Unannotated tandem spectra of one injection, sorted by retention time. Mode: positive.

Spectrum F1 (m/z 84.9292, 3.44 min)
84.929 100
85.007 9

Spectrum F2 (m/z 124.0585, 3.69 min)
83.030 8
84.928 7
112.925 10
115.939 10
124.062 100

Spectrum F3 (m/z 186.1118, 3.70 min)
74.993 7
76.973 8
96.907 6
98.955 8
115.969 10
116.935 7
119.925 8
125.963 7
127.069 39
130.908 8
132.935 7
141.931 6
143.065 8
143.975 20
145.082 56
145.906 13
146.086 4
146.935 6
157.978 11
159.942 6
161.987 5
163.092 100
164.100 9
181.110 14
186.113 30

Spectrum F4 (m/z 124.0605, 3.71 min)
84.929 16
96.908 5
99.917 4
100.916 4
105.977 8
106.001 4
110.951 5
113.933 5
115.914 4
115.940 8
124.061 100

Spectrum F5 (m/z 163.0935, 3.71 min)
79.968 34
97.962 32
101.005 17
108.993 42
110.011 100
115.931 52
116.946 42
117.940 38
118.990 37
119.949 18
128.023 65
139.961 57
140.036 39
145.004 34
145.081 40
146.089 31
146.934 25
150.035 35

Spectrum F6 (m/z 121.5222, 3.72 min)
81.905 59
88.920 79
97.923 46
99.955 61
105.043 54
106.992 100
107.989 68
111.945 100
115.918 59

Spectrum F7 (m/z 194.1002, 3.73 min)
95.059 10
99.959 10
107.039 10
107.932 9
109.035 9
112.964 16
117.020 15
121.969 12
133.080 12
133.984 6
134.993 6
135.018 42
136.912 13
138.074 9
142.023 16
146.978 9
148.990 10
153.076 10
155.948 8
159.967 15
162.008 9
168.951 6
169.932 8
170.952 8
178.820 10
181.947 10
194.099 100

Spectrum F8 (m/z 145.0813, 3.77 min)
84.929 16
90.960 10
95.060 15
103.982 100
104.983 7
115.031 12
115.984 11
121.993 63
123.989 9
124.934 5
127.065 9
131.936 10
131.993 9

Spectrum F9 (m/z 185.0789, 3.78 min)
74.992 8
84.929 61
97.941 7
101.915 10
103.026 11
116.922 8
117.046 8
127.072 23
139.978 9
143.974 19
145.080 80
148.992 8
160.954 6
161.947 9
163.094 100
163.967 8
166.938 13
166.977 19
174.949 6
179.997 8
181.106 21

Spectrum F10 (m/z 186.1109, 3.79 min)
74.994 7
75.995 4
78.989 8
84.927 5
89.010 7
97.036 4
99.034 6
101.014 4
117.930 5
119.919 4
124.099 4
127.068 25
128.069 5
129.944 4
130.980 3
131.060 5
142.060 4
143.063 4
143.896 4
143.933 6
143.971 16
145.081 58
145.909 5
146.085 13
156.993 5
161.987 6
163.094 100
163.920 11
163.949 6
164.095 18
166.929 5
174.990 5
181.110 7
182.107 4
183.019 5
186.110 22

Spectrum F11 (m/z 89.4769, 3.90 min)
76.975 6
77.967 51
83.965 14
86.973 100
87.973 6

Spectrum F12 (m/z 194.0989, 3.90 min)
80.913 4
84.924 6
89.029 6
98.958 7
110.921 6
111.956 8
112.943 7
130.978 7
133.060 8
135.020 17
138.987 5
145.020 8
146.950 7
155.004 4
194.098 100

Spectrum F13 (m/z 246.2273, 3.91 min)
81.994 5
84.929 6
102.065 7
112.973 5
124.062 33
130.975 5
134.900 4
138.984 6
143.974 6
147.894 4
148.991 6
162.975 5
163.989 8
169.061 6
176.987 6
178.871 4
180.943 7
182.950 5
183.082 3
184.975 6
186.897 4
199.914 11
202.094 5
204.877 5
213.091 6
218.903 4
220.998 5
222.912 4
227.110 4
228.224 12
231.918 5
232.919 6
235.128 5
240.900 7
242.897 8
246.230 100

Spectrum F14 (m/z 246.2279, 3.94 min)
101.033 2
108.020 1
112.054 1
112.964 2
124.061 14
125.065 1
141.045 1
141.995 1
145.994 1
150.987 2
165.089 2
169.969 1
176.960 1
184.196 2
189.097 1
191.049 1
194.982 1
201.172 2
202.199 1
205.987 1
206.123 1
213.978 2
215.079 2
217.051 1
221.247 2
221.895 2
224.054 2
227.167 6
228.141 1
228.171 1
228.215 4
229.216 1
232.063 2
239.049 1
243.024 1
246.228 100

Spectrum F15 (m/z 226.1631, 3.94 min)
79.020 8
83.054 10
84.928 9
90.948 18
93.041 12
95.055 9
97.074 8
99.052 12
99.941 9
107.066 8
109.073 7
115.008 7
119.933 11
127.983 7
132.063 7
137.935 8
138.976 8
142.944 7
143.936 9
151.958 9
163.920 7
170.004 9
173.110 9
181.160 6
184.945 11
184.967 13
192.031 7
198.161 14
202.944 11
205.856 5
206.015 9
206.954 15
207.035 8
219.061 8
221.108 9
226.164 100

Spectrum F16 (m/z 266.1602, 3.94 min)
80.916 5
84.929 6
99.037 7
107.057 5
121.018 4
130.977 9
133.039 3
146.987 3
154.920 5
161.002 4
163.100 11
164.973 6
168.918 9
168.953 8
188.935 5
191.903 5
204.914 4
207.065 4
219.156 4
220.927 6
224.880 6
231.078 4
231.121 6
231.914 6
234.986 4
240.950 6
249.921 6
252.943 8
266.160 100

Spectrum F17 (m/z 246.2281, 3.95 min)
84.929 5
88.048 3
106.058 1
108.060 2
112.057 1
112.968 1
115.011 1
122.948 1
123.095 1
124.062 10
130.973 2
131.029 1
133.066 1
136.062 1
150.983 1
155.921 2
173.111 2
176.871 1
180.157 3
189.088 1
193.972 2
202.889 1
205.986 2
206.122 1
208.980 2
209.156 1
214.931 2
218.914 1
222.995 2
226.162 4
227.164 3
228.217 5
229.176 1
233.153 3
243.005 2
246.227 100

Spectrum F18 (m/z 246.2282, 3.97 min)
83.057 2
84.934 1
88.043 3
94.953 2
102.940 1
113.912 1
115.012 2
115.932 1
122.964 2
124.060 13
130.978 3
132.935 1
150.985 2
160.871 2
162.983 1
164.934 2
178.038 2
179.963 1
180.960 1
182.972 2
188.049 2
188.897 1
192.923 1
198.927 1
199.060 1
201.887 1
204.051 2
204.985 2
218.899 2
227.169 3
228.217 4
230.138 1
235.889 2
240.920 2
242.957 1
246.228 100

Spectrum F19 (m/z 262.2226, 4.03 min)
130.978 10
136.984 10
140.893 9
145.002 10
156.958 8
166.981 9
173.982 15
180.946 10
186.030 7
203.034 13
212.915 12
214.197 24
215.201 10
215.947 16
217.954 11
220.918 7
220.934 11
221.016 22
222.988 13
228.150 17
241.082 7
241.132 5
243.095 10
244.060 8
262.223 100

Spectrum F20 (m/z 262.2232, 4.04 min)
84.930 9
107.953 14
118.054 10
129.037 6
152.870 9
156.995 9
164.965 11
166.956 15
166.978 10
168.961 15
168.997 8
176.987 12
187.093 12
189.080 6
194.845 12
204.016 8
207.003 12
214.200 27
214.957 11
214.990 10
216.208 9
219.017 12
222.926 6
223.038 12
223.061 13
224.922 8
230.925 10
238.995 13
239.090 8
247.029 5
247.056 9
248.903 13
250.910 8
256.942 7
262.222 100

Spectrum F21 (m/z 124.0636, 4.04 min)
75.974 3
83.028 8
84.929 24
109.915 10
113.938 5
124.061 100

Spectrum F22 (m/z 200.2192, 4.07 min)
116.119 6
117.931 7
122.922 6
123.058 5
129.000 3
140.936 11
141.089 5
142.977 4
157.981 6
158.930 3
158.991 5
161.007 5
168.958 4
170.936 5
176.985 6
177.931 6
200.218 100

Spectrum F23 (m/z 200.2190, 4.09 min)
80.915 6
102.941 7
114.921 8
115.951 9
116.116 18
121.014 6
124.983 7
128.928 8
130.986 6
137.949 7
140.933 17
146.939 5
157.891 3
158.952 8
160.989 8
162.987 8
165.081 8
168.948 4
178.026 4
200.217 100

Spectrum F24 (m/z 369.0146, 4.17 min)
81.040 64
84.049 62
86.994 66
121.036 61
123.011 52
124.058 54
174.854 56
178.888 59
183.051 54
185.915 54
195.083 69
207.937 64
216.862 74
237.094 57
239.073 57
246.973 52
248.823 52
263.139 100
269.991 79
274.951 69
290.898 51
292.893 79
299.888 61
307.175 59
308.801 64
309.013 51
312.950 66
318.858 69
322.806 62
323.212 64
353.944 51
363.848 56
367.150 54

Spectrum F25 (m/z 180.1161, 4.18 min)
80.927 10
95.940 10
122.926 8
123.055 12
130.976 4
134.969 11
135.091 8
140.937 9
144.954 6
150.869 9
156.997 7
160.988 8
178.095 9
180.115 100

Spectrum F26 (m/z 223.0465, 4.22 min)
84.919 12
99.994 11
129.068 8
148.992 7
150.996 11
153.068 9
156.992 6
158.945 14
159.947 6
162.949 16
164.093 11
164.940 6
166.953 5
168.943 11
176.990 9
181.965 8
183.002 5
184.971 5
190.984 43
191.982 15
192.979 9
196.942 4
199.978 17
200.980 8
207.016 71
208.014 22
208.989 10
209.017 17
209.989 5
210.995 15
219.975 4
223.046 100

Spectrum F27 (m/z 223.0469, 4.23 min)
108.029 12
116.901 6
117.042 8
136.985 7
141.933 6
142.900 4
142.941 6
149.039 4
151.000 7
156.903 7
162.917 5
171.097 6
173.978 10
180.053 7
181.135 6
181.965 9
181.999 10
182.132 5
183.957 6
189.009 6
190.984 52
191.986 8
192.975 7
198.032 6
198.938 14
199.046 5
199.977 38
201.076 6
201.971 8
204.984 7
206.852 7
207.015 100
208.017 47
208.989 13
209.990 12
223.047 91

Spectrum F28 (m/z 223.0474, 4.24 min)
81.002 8
84.927 5
130.975 7
137.936 9
140.931 6
141.932 9
142.954 15
148.992 6
155.951 8
158.947 5
158.971 5
159.948 6
165.029 7
168.840 8
170.837 7
176.954 5
177.029 8
180.928 14
180.989 6
181.124 12
181.964 5
190.981 48
191.984 6
194.094 4
196.902 10
199.980 7
200.941 8
201.078 13
204.865 9
207.014 96
207.971 9
208.017 29
208.107 9
208.993 31
214.107 10
223.047 100

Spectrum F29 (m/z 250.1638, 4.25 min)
81.045 15
99.957 10
121.076 10
130.973 10
146.995 15
164.923 9
173.032 7
173.949 9
175.124 9
183.796 5
184.925 8
186.980 14
191.004 7
191.055 12
192.906 14
206.906 7
207.154 11
208.910 10
209.138 9
209.948 9
211.974 15
218.241 10
220.856 8
221.042 15
224.874 9
227.941 9
232.962 11
250.163 100

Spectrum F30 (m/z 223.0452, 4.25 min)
83.055 63
111.017 63
114.954 29
120.973 34
137.005 86
148.988 59
157.954 66
158.970 43
159.098 93
173.984 46
175.025 75
176.982 54
178.869 29
179.125 54
181.016 96
181.970 61
190.008 71
190.981 70
194.838 61
199.978 61
200.962 64
201.059 61
204.978 59
206.957 36
207.012 73
208.019 100
208.996 57
216.954 43
217.988 61

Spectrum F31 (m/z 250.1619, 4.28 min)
84.928 7
90.949 15
97.035 8
112.968 10
119.021 9
130.977 12
153.068 5
154.077 7
156.991 7
166.057 6
166.920 19
188.952 7
195.987 6
201.830 7
201.975 4
202.163 4
204.962 12
205.022 7
213.017 10
215.900 8
226.938 7
238.932 9
238.985 10
240.915 11
243.927 8
250.162 100

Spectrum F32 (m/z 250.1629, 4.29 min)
82.908 11
119.057 7
125.012 10
135.940 11
152.040 7
165.144 10
166.994 8
168.952 10
187.104 9
193.065 16
194.033 14
194.976 12
197.059 9
201.971 8
205.053 8
210.851 11
215.038 8
216.891 7
217.131 11
221.050 6
222.929 5
227.034 9
235.115 9
250.163 100

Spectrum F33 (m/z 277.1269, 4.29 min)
99.959 8
113.957 4
130.952 5
134.942 7
146.946 5
149.851 7
150.979 4
155.014 5
183.098 6
186.086 6
187.139 9
188.985 4
192.041 4
194.838 8
196.838 6
198.934 6
202.928 5
204.877 6
206.910 5
209.948 5
212.853 7
213.902 5
214.910 6
219.930 5
221.962 7
229.018 7
229.978 24
232.946 5
233.025 6
234.018 10
237.045 5
247.987 7
248.924 5
253.955 5
265.953 6
277.130 100

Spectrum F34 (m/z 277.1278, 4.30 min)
84.929 5
97.037 5
99.958 5
130.977 5
132.971 5
144.889 7
149.946 6
156.076 9
168.970 4
177.000 7
181.080 8
190.946 4
193.954 12
201.024 8
208.797 8
208.917 6
212.855 9
212.970 6
229.987 9
235.880 7
235.945 5
243.076 11
248.878 4
251.233 3
253.001 3
257.899 7
260.982 5
262.974 6
266.905 5
275.113 6
277.128 100

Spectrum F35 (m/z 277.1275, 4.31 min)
84.928 9
99.957 22
100.965 9
114.946 10
117.970 7
129.975 9
130.973 10
152.921 7
173.968 9
177.905 9
184.814 13
187.930 11
194.913 9
210.877 11
211.966 8
212.933 7
213.906 11
216.949 6
223.833 8
227.883 9
229.979 8
230.935 10
234.981 11
245.944 7
251.867 8
255.871 6
259.106 8
260.909 10
262.849 5
266.828 7
277.128 100

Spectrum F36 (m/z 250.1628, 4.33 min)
80.914 6
115.013 6
115.932 7
121.015 10
125.959 10
139.056 4
148.988 7
150.870 9
151.049 3
158.969 7
166.959 5
170.037 10
170.942 7
178.885 5
185.114 7
186.988 5
187.010 7
187.130 5
193.071 7
210.887 3
224.920 6
224.945 7
227.958 4
229.817 5
235.076 4
247.990 8
250.163 100

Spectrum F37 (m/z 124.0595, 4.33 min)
81.904 5
84.929 4
113.936 5
115.937 4
119.939 5
124.061 100

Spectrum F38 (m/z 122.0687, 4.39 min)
79.022 14
90.920 6
97.984 7
99.916 5
106.035 6
106.991 17
109.918 12
113.935 10
115.993 6
122.071 100

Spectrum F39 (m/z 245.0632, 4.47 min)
85.031 9
88.044 9
124.063 42
131.007 6
138.969 11
150.987 8
159.012 8
160.882 7
168.948 12
169.063 8
171.079 8
175.008 8
176.986 8
180.866 6
189.976 7
199.933 8
204.108 4
204.873 8
209.097 8
210.835 10
222.889 11
235.014 6
245.060 100

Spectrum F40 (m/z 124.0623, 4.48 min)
83.030 11
84.926 6
84.971 4
98.931 4
105.975 4
109.047 5
113.935 9
115.934 5
124.061 100

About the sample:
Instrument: maXis
Run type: blank
Data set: 20200205 FecalKit LCMS Evaluation
